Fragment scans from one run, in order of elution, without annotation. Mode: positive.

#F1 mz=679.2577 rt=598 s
337.1068, 49%; 338.1117, 10%; 365.1393, 100%; 366.1420, 19%

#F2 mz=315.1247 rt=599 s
105.0340, 42%; 149.0604, 100%; 150.0629, 17%

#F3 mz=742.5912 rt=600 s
117.0917, 7%; 175.1348, 6%; 250.2551, 11%; 262.2554, 100%
263.2592, 21%; 280.2680, 11%; 300.2932, 6%; 380.2530, 5%
409.2725, 4%; 438.2935, 5%; 467.3156, 4%; 496.3278, 5%
505.3383, 5%; 544.5165, 32%; 545.5162, 11%; 546.5182, 6%
554.3831, 5%; 562.5253, 18%; 563.5333, 7%; 621.4154, 4%
724.5818, 7%; 737.5012, 7%; 740.5720, 17%; 742.5971, 5%

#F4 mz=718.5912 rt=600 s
115.0783, 8%; 117.0925, 12%; 175.1378, 5%; 266.2858, 9%
272.2608, 13%; 284.2957, 24%; 520.5181, 7%; 538.5253, 100%
539.5295, 38%; 540.5330, 8%; 556.5342, 27%; 557.5395, 11%

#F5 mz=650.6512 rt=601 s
266.2865, 18%; 267.2895, 5%; 284.2974, 40%; 285.3000, 10%
302.3073, 8%; 337.1079, 100%; 338.1094, 19%; 614.6241, 4%
632.6390, 50%; 633.6441, 25%; 634.6494, 6%; 650.6514, 7%

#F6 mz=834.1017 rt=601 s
87.0459, 21%; 99.0820, 26%; 108.0864, 15%; 115.0764, 41%
117.0917, 100%; 157.1047, 31%; 157.1219, 40%; 175.1348, 73%
186.1231, 25%; 233.1759, 53%; 291.2174, 20%; 313.2020, 20%
389.2567, 61%; 390.2571, 18%; 447.2953, 81%; 448.2978, 18%
503.3228, 14%; 505.3386, 85%; 506.3398, 24%; 561.3626, 15%
563.3845, 50%; 564.3868, 25%; 621.4228, 65%; 622.4246, 21%
679.4671, 68%; 737.5129, 47%; 738.5067, 15%; 795.5515, 40%

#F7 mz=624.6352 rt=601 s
477.9926, 4%; 540.0105, 10%; 622.0346, 100%; 623.0373, 17%

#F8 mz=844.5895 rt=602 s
87.0451, 2%; 99.0825, 2%; 115.0747, 2%; 117.0916, 7%
157.1037, 3%; 157.1227, 4%; 175.1346, 5%; 186.1249, 7%
215.1451, 2%; 233.1756, 2%; 244.1683, 2%; 273.1915, 2%
313.2007, 2%; 331.2059, 2%; 389.2526, 6%; 447.2997, 6%
505.3388, 7%; 506.3412, 2%; 563.3783, 6%; 564.3842, 2%
621.4223, 7%; 622.4243, 2%; 679.4675, 6%; 680.4665, 3%
737.5063, 4%; 738.5129, 3%; 795.5515, 4%; 844.5920, 100%

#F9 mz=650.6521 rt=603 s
266.2873, 18%; 267.2876, 6%; 284.2975, 42%; 285.2988, 5%
302.3089, 11%; 337.1075, 100%; 338.1101, 17%; 632.6397, 60%
633.6423, 28%; 634.6509, 7%; 650.6488, 10%

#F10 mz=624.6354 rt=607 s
540.0103, 11%; 622.0344, 100%; 623.0372, 17%

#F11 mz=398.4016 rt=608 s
81.0725, 63%; 83.0854, 43%; 95.0867, 96%; 97.1012, 91%
107.0859, 59%; 111.1186, 75%; 125.1351, 50%; 135.1200, 52%
137.0611, 72%; 147.1173, 67%; 177.1625, 46%; 181.1979, 42%
355.3784, 51%; 379.3173, 41%; 380.3902, 100%; 398.3962, 97%

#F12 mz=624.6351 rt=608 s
477.9934, 4%; 540.0095, 11%; 622.0343, 100%; 623.0368, 17%

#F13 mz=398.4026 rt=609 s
83.0879, 74%; 95.0870, 100%; 97.1032, 51%; 109.1017, 65%
111.0826, 41%; 114.0916, 57%; 121.1040, 46%; 133.1024, 47%
135.1175, 59%; 139.1117, 49%; 148.1249, 46%; 149.1325, 76%
159.1188, 46%; 160.1205, 51%; 163.1509, 73%; 345.3556, 53%
380.3928, 93%; 398.3980, 70%

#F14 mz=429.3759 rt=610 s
95.0852, 5%; 135.0793, 4%; 137.0958, 5%; 139.0781, 4%
149.0996, 16%; 159.1180, 6%; 163.1133, 18%; 165.0919, 100%
167.0717, 12%; 175.1125, 6%; 177.0924, 23%; 179.1080, 4%
189.0912, 5%; 191.1059, 14%; 205.1238, 17%; 219.1387, 11%
233.1559, 10%; 427.3454, 4%; 429.3749, 17%

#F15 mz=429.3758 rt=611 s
95.0869, 4%; 109.1027, 4%; 135.0813, 5%; 135.1177, 5%
137.0969, 8%; 149.0972, 14%; 151.0773, 4%; 159.1152, 5%
163.1125, 13%; 165.0918, 100%; 166.0952, 9%; 167.0704, 11%
173.1329, 5%; 175.1107, 6%; 177.0919, 27%; 179.1053, 4%
191.1070, 15%; 205.1226, 21%; 219.1392, 7%; 233.1546, 10%
427.3468, 5%; 429.3755, 22%

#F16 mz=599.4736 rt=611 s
317.1739, 58%; 318.1786, 10%; 411.3653, 100%; 412.3689, 27%

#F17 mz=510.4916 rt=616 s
224.2386, 10%; 236.2386, 98%; 237.2421, 18%; 252.2704, 9%
254.2485, 18%; 264.2701, 100%; 265.2739, 20%; 282.2808, 18%
492.4818, 7%

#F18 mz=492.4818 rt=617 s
224.2372, 12%; 236.2394, 100%; 237.2414, 16%; 252.2690, 10%
254.2497, 13%; 264.2692, 87%; 265.2715, 26%; 282.2830, 22%
283.2851, 4%; 318.7955, 6%; 336.8056, 8%; 363.7906, 5%
381.7992, 4%

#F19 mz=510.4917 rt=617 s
224.2387, 12%; 236.2386, 100%; 237.2427, 22%; 252.2700, 10%
254.2502, 14%; 264.2704, 98%; 265.2734, 19%; 282.2807, 15%
283.2841, 4%; 492.4807, 4%

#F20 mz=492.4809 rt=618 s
224.2396, 13%; 236.2380, 100%; 237.2409, 18%; 252.2695, 12%
254.2504, 17%; 264.2704, 63%; 265.2757, 12%; 282.2805, 17%
284.2936, 5%; 309.8205, 5%; 318.7874, 7%; 336.8095, 13%
379.8008, 6%; 381.8013, 6%; 408.7933, 5%; 426.8027, 7%

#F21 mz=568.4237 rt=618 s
87.0448, 11%; 99.0805, 5%; 115.0754, 4%; 117.0910, 13%
175.1337, 12%; 411.3655, 100%; 412.3717, 15%

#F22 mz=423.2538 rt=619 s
134.9857, 9%; 152.9957, 49%; 162.9802, 38%; 180.9903, 100%
181.9932, 5%; 199.0003, 18%; 269.2260, 4%

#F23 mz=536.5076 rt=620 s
236.2385, 9%; 250.2540, 11%; 262.2542, 100%; 263.2580, 22%
264.2685, 9%; 280.2657, 17%

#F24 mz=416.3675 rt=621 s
150.0687, 23%; 151.0761, 100%; 152.0810, 15%; 177.0921, 5%
191.1074, 21%; 416.3683, 28%

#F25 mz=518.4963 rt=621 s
236.2400, 11%; 250.2559, 13%; 262.2556, 100%; 263.2584, 21%
264.2671, 13%; 280.2649, 13%

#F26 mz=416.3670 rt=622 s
150.0685, 20%; 151.0760, 100%; 152.0811, 14%; 177.0925, 4%
191.1073, 21%; 416.3678, 25%

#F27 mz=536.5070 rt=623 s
236.2378, 10%; 250.2535, 11%; 262.2545, 100%; 263.2578, 17%
264.2699, 15%; 265.2729, 4%; 280.2635, 17%; 282.2789, 6%
518.4965, 6%

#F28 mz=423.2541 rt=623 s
134.9852, 15%; 152.9960, 41%; 162.9797, 35%; 180.9901, 100%
181.9939, 6%; 199.0020, 20%; 237.0578, 5%

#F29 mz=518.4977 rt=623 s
105.0356, 6%; 236.2398, 11%; 250.2554, 15%; 262.2542, 100%
263.2561, 16%; 264.2686, 13%; 280.2654, 17%; 281.2674, 5%
348.1848, 5%

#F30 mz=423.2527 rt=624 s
134.9824, 11%; 137.1361, 4%; 152.9953, 48%; 162.9792, 26%
180.9901, 100%; 199.0035, 15%; 237.0532, 5%; 311.1276, 4%

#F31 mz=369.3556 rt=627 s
81.0716, 16%; 93.0714, 12%; 95.0870, 28%; 105.0707, 20%
107.0865, 17%; 109.1022, 46%; 119.0867, 22%; 121.1018, 21%
123.1175, 12%; 133.1022, 27%; 135.1177, 42%; 137.1346, 7%
145.1021, 10%; 147.1179, 100%; 148.1214, 10%; 149.1341, 16%
159.1189, 10%; 161.1342, 69%; 162.1374, 10%; 163.1488, 9%
175.1501, 29%; 187.1514, 8%; 189.1658, 11%; 201.1648, 12%
215.1813, 16%; 243.2144, 7%; 259.2441, 8%; 369.3562, 39%

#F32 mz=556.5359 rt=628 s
252.2704, 34%; 256.2657, 6%; 263.2368, 5%; 264.2715, 100%
265.2737, 24%; 281.2522, 5%; 282.2836, 30%; 283.2863, 4%
300.2963, 8%; 518.5069, 7%; 536.5193, 6%; 538.5290, 9%

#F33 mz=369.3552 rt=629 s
81.0706, 15%; 83.0869, 9%; 93.0701, 13%; 95.0864, 30%
105.0713, 19%; 107.0865, 14%; 109.1021, 40%; 119.0861, 25%
121.1018, 15%; 123.1178, 19%; 133.1022, 31%; 135.1181, 50%
147.1182, 100%; 148.1221, 11%; 149.1334, 20%; 159.1177, 10%
161.1336, 81%; 162.1370, 9%; 163.1503, 12%; 175.1484, 33%
187.1507, 11%; 189.1654, 13%; 201.1646, 11%; 203.1809, 9%
215.1806, 21%; 229.1968, 10%; 243.2137, 12%; 369.3546, 55%

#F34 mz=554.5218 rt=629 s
95.0874, 6%; 97.1020, 6%; 141.1309, 4%; 245.2277, 7%
252.2701, 25%; 253.2703, 7%; 263.2396, 8%; 264.2704, 100%
265.2733, 24%; 281.2530, 4%; 282.2818, 27%; 283.2832, 5%
299.2621, 6%; 518.4926, 4%

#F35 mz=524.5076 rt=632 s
238.2540, 11%; 250.2543, 100%; 251.2565, 18%; 264.2703, 14%
268.2647, 17%; 506.4962, 4%

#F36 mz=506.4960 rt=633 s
238.2522, 8%; 250.2541, 100%; 251.2590, 15%; 264.2710, 15%
268.2641, 15%

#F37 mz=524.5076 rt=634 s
238.2539, 11%; 250.2542, 100%; 251.2572, 17%; 264.2696, 13%
268.2644, 17%; 522.5637, 5%

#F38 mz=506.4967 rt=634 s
238.2543, 14%; 250.2549, 100%; 251.2574, 24%; 252.2705, 5%
253.2686, 5%; 254.2493, 25%; 264.2702, 25%; 268.2674, 14%
269.2708, 5%; 271.2768, 7%; 282.2820, 29%

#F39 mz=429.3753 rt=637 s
137.0965, 5%; 149.0966, 8%; 163.1125, 10%; 164.0838, 18%
165.0917, 100%; 166.0948, 10%; 177.0919, 11%; 191.1074, 8%
205.1232, 14%; 219.1388, 5%; 429.3751, 9%

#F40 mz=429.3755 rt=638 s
137.0964, 4%; 149.0971, 8%; 163.1126, 10%; 164.0841, 18%
165.0918, 100%; 166.0954, 11%; 177.0921, 12%; 191.1078, 10%
205.1233, 16%; 219.1392, 7%; 429.3757, 10%

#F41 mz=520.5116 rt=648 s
252.2711, 11%; 264.2700, 100%; 265.2740, 25%; 282.2785, 15%

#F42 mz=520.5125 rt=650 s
252.2700, 12%; 264.2704, 100%; 265.2733, 19%; 282.2809, 18%
283.2858, 4%

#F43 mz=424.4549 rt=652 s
88.0772, 1%; 95.0868, 1%; 102.0918, 1%; 116.1071, 1%
134.9853, 2%; 152.9962, 6%; 162.9791, 4%; 163.1493, 1%
172.1691, 1%; 180.9910, 12%; 181.9916, 1%; 198.9998, 1%
200.2021, 7%; 201.2074, 1%; 214.2555, 1%; 228.2338, 3%
229.2342, 1%; 237.0544, 1%; 242.2820, 1%; 256.2649, 4%
257.2632, 1%; 284.2961, 1%; 384.3570, 1%; 424.4540, 100%

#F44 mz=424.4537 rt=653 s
71.0873, 1%; 88.0766, 1%; 95.0861, 1%; 102.0947, 1%
134.9858, 2%; 152.9953, 8%; 162.9798, 5%; 172.1724, 3%
180.9906, 13%; 181.9943, 1%; 199.0015, 3%; 200.2018, 8%
201.2073, 1%; 228.2044, 1%; 228.2346, 3%; 256.2645, 3%
284.2943, 2%; 424.4539, 100%

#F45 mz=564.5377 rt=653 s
252.2688, 11%; 262.2540, 36%; 263.2592, 10%; 264.2702, 100%
265.2730, 22%; 280.2651, 8%; 282.2801, 17%; 546.5311, 7%

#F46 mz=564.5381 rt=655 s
250.2538, 7%; 252.2694, 13%; 262.2544, 62%; 263.2560, 10%
264.2700, 100%; 265.2729, 19%; 280.2646, 9%; 282.2802, 21%
283.2825, 5%; 546.5275, 7%

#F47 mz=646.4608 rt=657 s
117.0907, 33%; 155.0810, 27%; 174.0723, 89%; 175.1330, 67%
193.7762, 28%; 203.0938, 100%; 209.0307, 25%; 232.1135, 60%
233.1143, 26%; 249.0611, 27%; 251.0587, 27%; 261.1400, 50%
313.1994, 29%; 337.1082, 38%; 380.2386, 34%; 389.2535, 38%
423.1972, 28%; 438.2917, 40%; 438.7936, 28%; 447.2972, 43%
467.3079, 34%; 467.8130, 24%; 481.2340, 24%; 503.3201, 23%
505.3326, 35%; 563.3792, 54%; 597.3117, 31%; 621.4249, 53%

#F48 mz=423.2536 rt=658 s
134.9839, 12%; 152.9949, 38%; 162.9801, 28%; 172.1727, 7%
180.9904, 100%; 199.0034, 18%; 384.3616, 4%; 421.2587, 4%

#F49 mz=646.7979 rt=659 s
99.0812, 25%; 115.0782, 32%; 117.0916, 44%; 155.0815, 56%
157.1045, 22%; 174.0730, 82%; 175.1321, 39%; 186.1268, 19%
203.0934, 100%; 204.0919, 18%; 232.1144, 87%; 233.1125, 34%
233.1753, 21%; 249.0643, 51%; 261.1352, 69%; 262.1344, 29%
331.2083, 22%; 337.1074, 35%; 351.2275, 18%; 365.1495, 20%
389.2492, 37%; 438.2922, 32%; 447.2952, 57%; 481.2287, 19%
505.3398, 39%; 539.2744, 21%; 563.3773, 59%; 621.4175, 39%

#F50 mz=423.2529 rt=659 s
134.9841, 14%; 152.9947, 37%; 162.9806, 42%; 163.9865, 4%
175.1486, 4%; 180.9898, 100%; 181.9926, 5%; 199.0014, 21%

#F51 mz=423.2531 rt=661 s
134.9851, 6%; 152.9953, 43%; 162.9789, 23%; 180.9910, 100%
181.9945, 6%; 199.0010, 11%; 237.0548, 9%; 421.2231, 4%

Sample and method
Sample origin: Homo sapiens
Acquired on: maXis
Preparation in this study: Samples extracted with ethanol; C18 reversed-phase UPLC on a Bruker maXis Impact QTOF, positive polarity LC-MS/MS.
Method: C18 RP-UPLC maXis Impact positive mode
Clinical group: healthy late preterm infant
Material: feces
